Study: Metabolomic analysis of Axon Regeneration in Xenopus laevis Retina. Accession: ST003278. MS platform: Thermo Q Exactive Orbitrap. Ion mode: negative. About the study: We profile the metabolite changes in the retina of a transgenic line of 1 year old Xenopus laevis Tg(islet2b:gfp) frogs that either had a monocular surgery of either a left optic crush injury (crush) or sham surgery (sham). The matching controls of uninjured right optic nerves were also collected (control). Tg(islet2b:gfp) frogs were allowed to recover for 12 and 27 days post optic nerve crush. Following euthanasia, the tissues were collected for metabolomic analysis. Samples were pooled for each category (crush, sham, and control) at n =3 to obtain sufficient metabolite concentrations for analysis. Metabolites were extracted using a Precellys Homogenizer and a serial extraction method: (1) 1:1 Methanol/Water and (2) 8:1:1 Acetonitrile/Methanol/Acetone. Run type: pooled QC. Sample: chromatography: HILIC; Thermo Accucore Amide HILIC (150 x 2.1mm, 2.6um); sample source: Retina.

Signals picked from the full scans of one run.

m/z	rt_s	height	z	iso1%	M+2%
226.8236	156	1.4e4	-	-	-
121.0032	156	1.3e4	-	-	-
172.1475	156	1.1e4	-	-	-
172.0274	156	1.1e4	-	-	-
382.0996	156	8.7e3	-	-	-
172.1168	156	8.5e3	-	-	-
166.0037	156	7.9e3	-	-	-
438.2431	156	7.7e3	-	-	-
216.8215	156	7.0e3	-	-	-
419.2202	156	6.8e3	-	-	-
185.8447	156	6.8e3	-	-	-
789.4763	156	6.7e3	-	-	-
172.0559	156	6.6e3	-	-	-
144.0557	156	6.2e3	-	-	-
729.0541	156	6.1e3	-	-	-
181.8367	156	6.0e3	-	-	-
172.0983	156	5.7e3	-	-	-
87.7194	156	5.6e3	-	-	-
218.9882	156	5.3e3	-	-	-
482.0933	156	4.9e3	-	-	-
87.7181	156	4.7e3	-	-	-
135.0189	157	1.0e4	-	-	-
172.0644	157	9.4e3	-	-	-
137.0081	158	8.4e4	-	-	-
180.9723	158	6.9e4	-	-	-
129.9747	158	6.6e4	-	-	-
164.0039	158	4.9e4	-	-	-
146.9650	158	4.9e4	-	-	-
128.9585	158	4.7e4	-	-	-
209.8332	158	4.4e4	-	-	-
248.9604	158	3.4e4	-	-	-
179.9020	158	2.8e4	-	-	-
311.1687	158	2.0e4	-	-	-
112.9822	158	2.0e4	-	-	-
190.0034	158	1.5e4	-	-	-
316.9479	158	1.5e4	-	-	-
148.9488	158	1.2e4	-	-	-
130.9825	158	1.0e4	-	-	-
219.8550	158	9.6e3	-	-	-
183.8476	158	8.4e3	-	-	-
159.8443	158	8.2e3	-	-	-
161.8489	158	8.1e3	-	-	-
665.0419	158	6.2e3	-	-	-
419.0841	158	5.9e3	-	-	-
172.0720	158	4.7e3	-	-	-
299.8660	158	4.4e3	-	-	-
238.9945	158	4.1e3	-	-	-
68.9944	159	7.2e4	-	-	-
362.9697	159	1.2e4	-	-	-
245.9885	159	7.5e3	-	-	-
87.7213	159	6.6e3	-	-	-
515.0507	159	5.6e3	-	-	-
87.7219	159	5.1e3	-	-	-
112.9718	159	4.1e3	-	-	-
87.7236	159	3.9e3	-	-	-
118.9913	163	5.3e3	-	-	-
230.9858	163	4.0e3	-	-	-
135.9699	164	8.5e4	-	-	-
248.9604	164	8.4e4	-	-	-
139.0009	164	8.3e4	-	-	-
146.9376	164	8.2e4	-	-	-
235.9258	164	7.3e4	-	-	-
125.8991	164	5.6e4	1	13	35
172.8670	164	5.5e4	-	-	-
221.8002	164	5.3e4	-	-	-
214.8795	164	5.3e4	-	-	-
179.9020	164	5.0e4	-	-	-
159.8685	164	5.0e4	-	-	-
223.7982	164	4.9e4	-	-	-
118.0134	164	4.6e4	-	-	-
325.1844	164	4.3e4	1	22	-
125.8980	164	4.1e4	1	17	48
180.8116	164	3.8e4	-	-	-
182.8960	164	3.8e4	-	-	-
231.9314	164	3.6e4	-	-	-
145.9407	164	3.4e4	-	-	-
135.0037	164	3.3e4	-	-	-
316.9479	164	3.1e4	-	-	-
142.8956	164	2.9e4	-	-	-
117.0181	164	2.8e4	-	-	-
188.9325	164	2.7e4	-	-	-
207.9181	164	2.6e4	-	-	-
311.1687	164	2.5e4	-	-	-
191.8544	164	2.5e4	-	-	-
197.8892	164	2.2e4	-	-	-
119.9459	164	2.2e4	-	-	-
215.8681	164	2.2e4	-	-	-
249.0992	164	2.1e4	-	-	-
339.1999	164	2.1e4	-	-	-
258.9159	164	2.0e4	-	-	-
156.9956	164	2.0e4	-	-	-
124.9539	164	2.0e4	-	-	-
124.9232	164	2.0e4	-	-	-
126.8799	164	2.0e4	-	-	-
181.8991	164	1.9e4	-	-	-
204.9435	164	1.9e4	-	-	-
169.8732	164	1.8e4	-	-	-
126.9212	164	1.8e4	-	-	-
102.9556	164	1.8e4	-	-	-
159.8778	164	1.8e4	-	-	-
225.8969	164	1.7e4	-	-	-
265.1479	164	1.6e4	-	-	-
171.8701	164	1.5e4	-	-	-
249.9418	164	1.4e4	-	-	-
157.8622	164	1.3e4	-	-	-
139.0060	164	1.3e4	-	-	-
232.9292	164	1.3e4	-	-	-
194.9237	164	1.3e4	-	-	-
245.9471	164	1.2e4	-	-	-
110.9745	164	1.2e4	-	-	-
257.9190	164	1.2e4	-	-	-
206.9213	164	1.2e4	-	-	-
208.7860	164	1.1e4	-	-	-
265.8509	164	1.1e4	-	-	-
130.9825	164	1.0e4	-	-	-
167.9310	164	1.0e4	-	-	-
236.0804	164	1.0e4	-	-	-
163.8461	164	1.0e4	-	-	-
172.9404	164	1.0e4	-	-	-
339.2328	164	1.0e4	-	-	-
141.8670	164	1.0e4	-	-	-
157.9666	164	1.0e4	-	-	-
221.8520	164	9.4e3	-	-	-
130.9556	164	8.9e3	-	-	-
203.0181	164	8.9e3	-	-	-
267.9528	164	8.8e3	-	-	-
289.0680	164	8.6e3	-	-	-
297.1531	164	8.4e3	-	-	-
161.8489	164	8.3e3	-	-	-
115.0025	164	8.3e3	-	-	-
172.1168	164	7.7e3	-	-	-
196.8923	164	5.9e3	-	-	-
267.8479	164	5.2e3	-	-	-
227.8940	164	4.3e3	-	-	-
496.1089	164	4.3e3	-	-	-
372.1300	164	4.1e3	-	-	-
293.1795	164	4.0e3	-	-	-
111.0188	164	3.6e3	-	-	-
178.9765	165	5.0e4	-	-	-
262.9759	165	2.5e4	-	-	-
105.0181	165	2.3e4	-	-	-
263.1149	165	1.4e4	-	-	-
208.9873	165	1.4e4	-	-	-
323.0135	165	1.0e4	-	-	-
595.3253	165	7.7e3	-	-	-
518.0740	165	6.2e3	-	-	-
501.0353	165	4.0e3	-	-	-
194.9879	166	4.9e4	-	-	-
294.9821	166	1.9e4	-	-	-
312.9729	166	1.6e4	-	-	-
197.8022	166	1.0e4	-	-	-
180.9886	166	8.5e3	-	-	-
159.0065	166	7.5e3	-	-	-
84.9893	166	6.4e3	-	-	-
560.1212	166	5.8e3	-	-	-
789.5159	166	5.0e3	-	-	-
537.0160	166	4.8e3	-	-	-
87.7245	166	4.2e3	-	-	-
144.9908	167	6.2e4	-	-	-
136.0335	168	1.4e4	-	-	-
312.1721	170	6.1e3	-	-	-
419.0842	170	4.9e3	-	-	-
187.8606	171	4.0e4	-	-	-
103.0137	171	7.1e3	-	-	-
233.9304	171	4.2e3	-	-	-
128.9585	172	5.8e4	-	-	-
135.9699	172	3.5e4	-	-	-
146.9649	172	2.6e4	-	-	-
102.9556	172	2.1e4	-	-	-
130.9556	172	1.2e4	-	-	-
221.8521	172	9.3e3	-	-	-
197.9626	172	8.8e3	-	-	-
104.9527	172	7.2e3	-	-	-
196.9463	172	5.8e3	-	-	-
181.0360	173	8.5e4	1	12	-
172.0834	173	7.7e4	-	-	-
137.0080	173	2.4e4	-	-	-
172.1095	173	1.3e4	-	-	-
87.7162	173	5.2e3	-	-	-
174.0967	173	4.0e3	-	-	-
84.0077	174	8.1e3	-	-	-
75.0074	176	6.3e3	-	-	-
144.9908	177	6.0e4	-	-	-
344.9789	177	3.2e4	-	-	-
156.0557	178	7.2e4	-	-	-
68.9944	178	7.1e4	-	-	-
135.9699	178	6.3e4	-	-	-
139.0009	178	6.2e4	-	-	-
314.1123	178	4.2e4	1	17	-
168.9885	178	4.1e4	-	-	-
164.0039	178	3.6e4	-	-	-
174.0877	178	2.6e4	-	-	-
277.1306	178	2.2e4	-	-	-
172.0799	178	1.7e4	-	-	-
124.9539	178	1.7e4	-	-	-
197.8121	178	1.7e4	-	-	-
214.8795	178	1.7e4	-	-	-
318.0872	178	1.6e4	-	-	-
110.9988	178	1.3e4	-	-	-
218.0986	178	1.1e4	-	-	-
131.0352	178	1.0e4	-	-	-
188.8606	178	9.9e3	-	-	-
209.0611	178	9.7e3	-	-	-
419.2203	178	8.9e3	-	-	-
183.8475	178	8.8e3	-	-	-
258.8188	178	8.7e3	-	-	-
117.0545	178	8.6e3	-	-	-
256.8219	178	7.8e3	-	-	-
261.8131	178	7.4e3	-	-	-
126.8799	178	7.3e3	-	-	-
116.0341	178	6.5e3	-	-	-
131.9891	178	6.1e3	-	-	-
206.9213	178	5.8e3	-	-	-
297.8691	178	5.7e3	-	-	-
177.8438	178	5.6e3	-	-	-
160.0065	178	5.0e3	-	-	-
210.8234	178	4.6e3	-	-	-
170.0714	178	4.3e3	-	-	-
190.9965	178	4.1e3	-	-	-
140.9850	178	3.6e3	-	-	-
386.0747	179	7.8e4	-	-	-
107.9926	179	7.6e4	-	-	-
328.1279	179	6.1e4	1	18	-
381.1601	179	5.7e4	1	27	29
137.0081	179	4.9e4	-	-	-
105.0181	179	4.2e4	-	-	-
300.0967	179	4.2e4	1	16	-
146.9376	179	3.2e4	-	-	-
138.8591	179	3.1e4	-	-	-
352.0727	179	2.7e4	-	-	-
224.8265	179	2.6e4	-	-	-
432.0965	179	2.5e4	1	30	-
129.9747	179	2.5e4	-	-	-
418.0809	179	2.3e4	-	-	-
105.9592	179	2.1e4	-	-	-
287.0780	179	1.9e4	-	-	-
146.9649	179	1.8e4	-	-	-
368.0839	179	1.7e4	-	-	-
436.0714	179	1.7e4	-	-	-
162.9019	179	1.7e4	-	-	-
321.1028	179	1.5e4	-	-	-
182.8960	179	1.4e4	-	-	-
218.1029	179	1.4e4	-	-	-
270.0652	179	1.4e4	-	-	-
236.0804	179	1.2e4	-	-	-
180.8115	179	1.1e4	-	-	-
337.0812	179	1.1e4	-	-	-
486.0682	179	9.5e3	-	-	-
218.0873	179	9.1e3	-	-	-
498.2798	179	8.8e3	-	-	-
197.8892	179	8.7e3	-	-	-
536.0647	179	8.4e3	-	-	-
245.7925	179	8.2e3	-	-	-
472.0383	179	5.8e3	-	-	-
473.0039	179	5.5e3	-	-	-
484.2641	179	5.3e3	-	-	-
224.9824	179	5.0e3	-	-	-
789.4517	179	4.7e3	-	-	-
272.0621	179	4.6e3	-	-	-
210.0709	179	4.6e3	-	-	-
512.2950	179	4.4e3	-	-	-
91.8757	179	4.1e3	-	-	-
172.0832	180	7.4e4	-	-	-
172.1106	180	1.5e4	-	-	-
172.1474	180	1.1e4	-	-	-
195.8052	180	7.8e3	-	-	-
135.9118	180	5.1e3	-	-	-
243.7955	180	4.8e3	-	-	-
156.0558	181	5.9e4	1	11	-
345.1834	181	5.4e4	1	19	-
259.8162	181	4.3e4	-	-	-
172.0921	181	4.1e4	-	-	-
194.9880	181	3.9e4	-	-	-
206.0123	181	3.5e4	-	-	-
228.9937	181	3.3e4	-	-	-
161.8414	181	2.3e4	-	-	-
172.0641	181	1.9e4	-	-	-
284.0809	181	1.8e4	-	-	-
171.0070	181	1.7e4	-	-	-
197.8025	181	1.5e4	-	-	-
287.1514	181	1.3e4	-	-	-
159.8443	181	1.2e4	-	-	-
172.0570	181	1.1e4	-	-	-
433.2357	181	1.0e4	-	-	-
220.0973	181	9.8e3	-	-	-
172.0742	181	9.6e3	-	-	-
186.8633	181	9.2e3	-	-	-
293.0892	181	8.8e3	-	-	-
253.8267	181	8.0e3	-	-	-
167.9310	181	7.8e3	-	-	-
789.4704	181	6.3e3	-	-	-
174.9551	181	6.2e3	-	-	-
185.8447	181	5.7e3	-	-	-
226.8010	181	5.4e3	-	-	-
226.9961	181	5.0e3	-	-	-
174.9814	181	4.7e3	-	-	-
161.0711	181	4.6e3	-	-	-
288.1549	181	4.2e3	-	-	-
387.2304	181	4.0e3	-	-	-
231.0707	182	3.6e4	-	-	-
392.1924	182	1.9e4	-	-	-
118.0035	182	1.4e4	-	-	-
157.9667	182	1.1e4	-	-	-
181.8991	182	1.0e4	-	-	-
288.0879	182	9.0e3	-	-	-
117.0195	182	7.0e3	-	-	-
302.0914	182	5.0e3	-	-	-
264.9343	182	4.6e3	-	-	-
248.9731	182	4.4e3	-	-	-
71.5203	182	3.9e3	-	-	-
180.8988	183	4.9e4	-	-	-
155.9696	183	4.1e4	-	-	-
118.0134	183	4.0e4	-	-	-
170.8700	183	4.0e4	-	-	-
138.8591	183	3.6e4	-	-	-
172.8670	183	2.6e4	-	-	-
180.8778	183	2.4e4	-	-	-
172.0932	183	2.3e4	-	-	-
148.9488	183	2.2e4	-	-	-
182.9878	183	2.1e4	-	-	-
145.9407	183	2.0e4	-	-	-
107.9845	183	1.8e4	-	-	-
191.8544	183	1.8e4	-	-	-
90.9791	183	1.6e4	-	-	-
163.8385	183	1.5e4	-	-	-
218.0875	183	1.4e4	-	-	-
138.0186	183	1.3e4	-	-	-
188.9325	183	1.2e4	-	-	-
136.9087	183	1.1e4	-	-	-
129.0546	183	1.1e4	-	-	-
305.9632	183	1.0e4	-	-	-
131.0338	183	9.9e3	-	-	-
145.0496	183	9.9e3	-	-	-
247.1280	183	9.2e3	-	-	-
332.1228	183	8.9e3	-	-	-
148.9056	183	8.8e3	-	-	-
405.2044	183	8.0e3	-	-	-
90.9940	183	7.9e3	-	-	-
204.9435	183	7.5e3	-	-	-
252.1086	183	7.3e3	-	-	-
227.1298	183	6.9e3	-	-	-
141.8670	183	6.2e3	-	-	-
216.8766	183	6.1e3	-	-	-
144.0557	183	5.8e3	-	-	-
203.9465	183	5.7e3	-	-	-
789.4876	183	5.5e3	-	-	-
423.2070	183	5.5e3	-	-	-
150.0021	183	5.2e3	-	-	-
257.9189	183	5.1e3	-	-	-
187.1000	183	4.9e3	-	-	-
242.9895	183	4.8e3	-	-	-
128.8769	183	4.5e3	-	-	-
87.0074	183	4.3e3	-	-	-
82.9520	183	4.1e3	-	-	-
116.0242	183	3.8e3	-	-	-
179.8406	183	3.7e3	-	-	-
419.0844	183	3.6e3	-	-	-
92.0060	184	6.9e4	-	-	-
248.9604	184	2.2e4	-	-	-
164.0569	184	8.1e3	-	-	-
307.9606	184	5.1e3	-	-	-
201.1158	184	4.7e3	-	-	-
216.1412	184	3.7e3	-	-	-
197.8129	185	9.8e3	-	-	-
197.8142	185	5.1e3	-	-	-
87.7214	186	3.9e3	-	-	-
151.0251	190	7.9e4	-	-	-
105.0180	190	5.4e4	-	-	-
112.9822	190	2.1e4	-	-	-
172.0267	190	1.5e4	-	-	-
215.0933	190	4.4e3	-	-	-
144.9907	191	5.9e4	-	-	-
922.5609	192	5.4e3	-	-	-
191.9304	192	4.4e3	-	-	-
159.8684	193	3.0e4	-	-	-
218.0873	193	1.3e4	-	-	-
182.8959	193	1.3e4	-	-	-
150.9406	193	5.4e3	-	-	-
170.9433	193	4.4e3	-	-	-
789.4993	193	4.2e3	-	-	-
172.0902	194	5.6e4	1	20	-
156.0557	194	4.7e4	-	-	-
300.0967	194	2.6e4	-	-	-
172.1089	194	1.7e4	-	-	-
172.0263	194	1.1e4	-	-	-
172.1278	194	7.7e3	-	-	-
789.4839	194	4.2e3	-	-	-
221.8001	195	7.4e4	-	-	-
135.9699	195	3.1e4	-	-	-
172.1106	195	1.4e4	-	-	-
91.0107	195	8.7e3	-	-	-
180.9723	196	5.5e4	-	-	-
137.0080	196	5.2e4	-	-	-
129.9747	196	3.7e4	-	-	-
248.9603	196	3.5e4	-	-	-
164.0038	196	2.4e4	-	-	-
146.9649	196	2.4e4	-	-	-
173.0935	196	2.2e4	-	-	-
197.0310	196	1.6e4	-	-	-
114.9886	196	1.5e4	-	-	-
